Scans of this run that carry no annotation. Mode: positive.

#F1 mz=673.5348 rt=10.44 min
Dominant [20-100%]	75.027,117.073,304.229,93.037
Intermediate [5-20%]	328.263,286.220
Minor [0-5%]	305.233

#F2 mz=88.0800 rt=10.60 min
Dominant [20-100%]	88.076,72.045
Intermediate [5-20%]	70.066
Minor [0-5%]	72.920,83.008

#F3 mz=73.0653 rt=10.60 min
Dominant [20-100%]	73.065
Intermediate [5-20%]	61.001,49.999

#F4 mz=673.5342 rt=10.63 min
Dominant [20-100%]	75.027,117.073,93.037
Intermediate [5-20%]	286.218,304.228,328.266
Minor [0-5%]	358.421

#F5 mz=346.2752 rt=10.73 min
Dominant [20-100%]	75.026,304.229,286.219,93.037,117.073
Intermediate [5-20%]	305.232,287.221
Minor [0-5%]	242.229,230.211,76.026,260.239

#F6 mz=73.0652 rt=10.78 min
Dominant [20-100%]	73.065,71.319,59.743,65.510,56.466,61.273
Intermediate [5-20%]	58.505

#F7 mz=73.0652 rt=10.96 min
Dominant [20-100%]	73.065,65.085,70.114,56.072

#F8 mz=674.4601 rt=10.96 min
Dominant [20-100%]	75.027,117.073,93.037,267.122,323.184
Intermediate [5-20%]	304.228,286.219,415.175,328.265,76.026
Minor [0-5%]	163.111,305.232,471.238,287.224

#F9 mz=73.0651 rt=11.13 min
Dominant [20-100%]	73.065,55.179,52.183,50.639,57.976,55.191,52.846,53.114
Intermediate [5-20%]	50.511,51.626,57.194

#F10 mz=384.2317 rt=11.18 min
Dominant [20-100%]	313.272,346.275,328.265,341.269,331.282,347.278,368.259
Intermediate [5-20%]	314.278,329.269,304.230,323.258,205.087,149.023,279.157,342.269,221.921
Minor [0-5%]	166.823

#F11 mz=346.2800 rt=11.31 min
Dominant [20-100%]	75.026,304.229,286.219,117.073,93.037
Intermediate [5-20%]	305.232,287.221,230.211
Minor [0-5%]	76.026,242.229

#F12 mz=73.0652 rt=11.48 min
Dominant [20-100%]	73.065,54.147

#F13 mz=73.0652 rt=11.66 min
Dominant [20-100%]	73.065,54.659,51.199,51.204,57.988

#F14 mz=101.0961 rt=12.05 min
Dominant [20-100%]	59.061
Intermediate [5-20%]	62.691

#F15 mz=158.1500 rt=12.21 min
Dominant [20-100%]	158.154
Intermediate [5-20%]	102.091,153.921,129.964,69.926

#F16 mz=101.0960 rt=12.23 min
Dominant [20-100%]	59.061
Intermediate [5-20%]	58.066,89.657,62.126,50.344

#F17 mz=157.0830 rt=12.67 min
Dominant [20-100%]	157.083
Minor [0-5%]	142.364,118.275,85.806,127.513,94.159,64.607,57.456,51.571,63.446,66.248,58.900,50.639,55.709

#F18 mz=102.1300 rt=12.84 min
Dominant [20-100%]	102.128
Intermediate [5-20%]	74.097

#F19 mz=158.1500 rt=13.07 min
Dominant [20-100%]	158.154
Intermediate [5-20%]	122.934,149.916,145.859,57.070

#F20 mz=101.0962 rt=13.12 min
Dominant [20-100%]	59.061,74.097,58.066

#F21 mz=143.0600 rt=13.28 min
Dominant [20-100%]	143.063,69.045
Intermediate [5-20%]	75.026
Minor [0-5%]	93.037,87.964

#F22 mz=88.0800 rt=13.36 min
Dominant [20-100%]	88.076
Intermediate [5-20%]	70.066,60.081,72.044
Minor [0-5%]	76.914

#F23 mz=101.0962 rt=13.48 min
Dominant [20-100%]	59.061
Intermediate [5-20%]	74.097,69.896,79.445,78.452,52.620

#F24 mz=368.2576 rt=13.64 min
Dominant [20-100%]	368.257
Intermediate [5-20%]	301.139,276.104,91.015

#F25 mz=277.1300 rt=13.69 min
Dominant [20-100%]	157.049
Intermediate [5-20%]	115.039,129.018,133.050,216.850
Minor [0-5%]	237.144,94.998

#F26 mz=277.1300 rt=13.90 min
Dominant [20-100%]	157.049
Intermediate [5-20%]	115.039,129.018,133.050
Minor [0-5%]	158.053,105.019,111.008,139.003,74.892

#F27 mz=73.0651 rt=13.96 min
Dominant [20-100%]	73.065
Intermediate [5-20%]	67.176,55.555,71.296

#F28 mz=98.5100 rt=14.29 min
Dominant [20-100%]	56.965,79.018
Intermediate [5-20%]	88.004,87.004
Minor [0-5%]	90.023,81.070

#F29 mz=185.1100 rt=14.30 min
Dominant [20-100%]	84.960,117.980,99.969,125.986
Intermediate [5-20%]	143.958,185.114,114.956,115.964,98.961,143.063,116.972,161.969,143.996,102.970,139.987,167.099
Minor [0-5%]	75.026,69.045,127.975,100.967

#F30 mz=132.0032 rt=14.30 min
Dominant [20-100%]	88.004,115.964,97.010,89.002,117.959,98.007
Intermediate [5-20%]	72.938,113.963,98.961,78.999,79.018
Minor [0-5%]	116.971,100.015,106.015,56.965,100.957,79.997,60.045,73.065,70.013

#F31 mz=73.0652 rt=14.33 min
Dominant [20-100%]	73.065
Intermediate [5-20%]	70.101,56.899,56.050,67.356

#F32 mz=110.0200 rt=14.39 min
Dominant [20-100%]	87.004,72.938
Intermediate [5-20%]	88.005,79.018,96.009,77.999,56.965,90.948,97.010,70.013
Minor [0-5%]	88.023

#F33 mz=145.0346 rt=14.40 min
Dominant [20-100%]	122.019,104.009,103.956
Intermediate [5-20%]	121.966,126.972,100.112,85.946
Minor [0-5%]	78.997,84.960,62.930,108.961,97.008,67.935,81.015

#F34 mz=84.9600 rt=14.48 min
Dominant [20-100%]	56.965,84.960,67.017,58.922

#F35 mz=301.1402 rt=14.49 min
Dominant [20-100%]	237.907,236.877,219.896,254.888,206.887,208.882,301.140,224.898,218.868
Intermediate [5-20%]	84.960,226.894,113.964,245.078,133.821,141.958,66.074,129.835,153.978,62.060

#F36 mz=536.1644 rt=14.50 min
Dominant [20-100%]	299.060,281.051,149.045
Intermediate [5-20%]	359.025,344.975,167.056,73.047,223.064,282.052,320.833,463.470,91.058

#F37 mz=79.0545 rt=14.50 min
Dominant [20-100%]	63.998,56.965,61.011
Intermediate [5-20%]	58.505,74.614,72.920

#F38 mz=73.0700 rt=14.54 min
Dominant [20-100%]	56.050,55.055,71.508,57.987,52.335

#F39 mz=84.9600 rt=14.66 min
Dominant [20-100%]	56.965,84.960,67.017,67.055

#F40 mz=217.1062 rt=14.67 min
Dominant [20-100%]	217.105,173.080,155.070,69.070,111.117,111.044,176.984
Intermediate [5-20%]	83.050,89.060,149.012,131.001,101.060,132.995,158.973,128.950,129.971,177.007,130.979,175.976
Minor [0-5%]	157.966,129.054,90.948,73.065,83.086,55.055,199.096,148.989,96.961

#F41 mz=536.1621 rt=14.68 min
Dominant [20-100%]	299.060,149.045,281.051
Intermediate [5-20%]	167.055,73.047,373.041,181.223,250.231,83.113,92.951

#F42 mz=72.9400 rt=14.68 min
Dominant [20-100%]	72.937,56.050,55.055,68.027,54.189,55.165,56.097

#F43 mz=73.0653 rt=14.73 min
Dominant [20-100%]	73.065,55.055
Intermediate [5-20%]	56.050,67.728

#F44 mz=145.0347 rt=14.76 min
Dominant [20-100%]	122.019,104.009
Intermediate [5-20%]	103.956,126.972,100.112,121.966,84.960,85.946,78.997
Minor [0-5%]	97.008,81.070,67.935,62.930

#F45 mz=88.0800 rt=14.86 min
Dominant [20-100%]	56.965,70.066,72.045
Intermediate [5-20%]	79.018

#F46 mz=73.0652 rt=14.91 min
Dominant [20-100%]	73.065
Intermediate [5-20%]	55.055,56.050,51.391,53.947,63.313

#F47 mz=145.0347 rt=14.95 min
Dominant [20-100%]	122.019,104.009
Intermediate [5-20%]	100.112,103.956,126.972
Minor [0-5%]	121.966,85.946,78.997,84.960,97.008,81.070

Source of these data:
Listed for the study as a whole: Bacteria, Fungi
Acquired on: Q Exactive Plus
Study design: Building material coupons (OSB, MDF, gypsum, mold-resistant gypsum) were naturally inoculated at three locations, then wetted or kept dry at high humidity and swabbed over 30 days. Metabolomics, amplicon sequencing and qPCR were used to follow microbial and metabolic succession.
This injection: material: building material coupon swab; setting: high humidity chamber (94% relative humidity)
Project: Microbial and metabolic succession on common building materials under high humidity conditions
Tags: metabolomics, built environment
Accession: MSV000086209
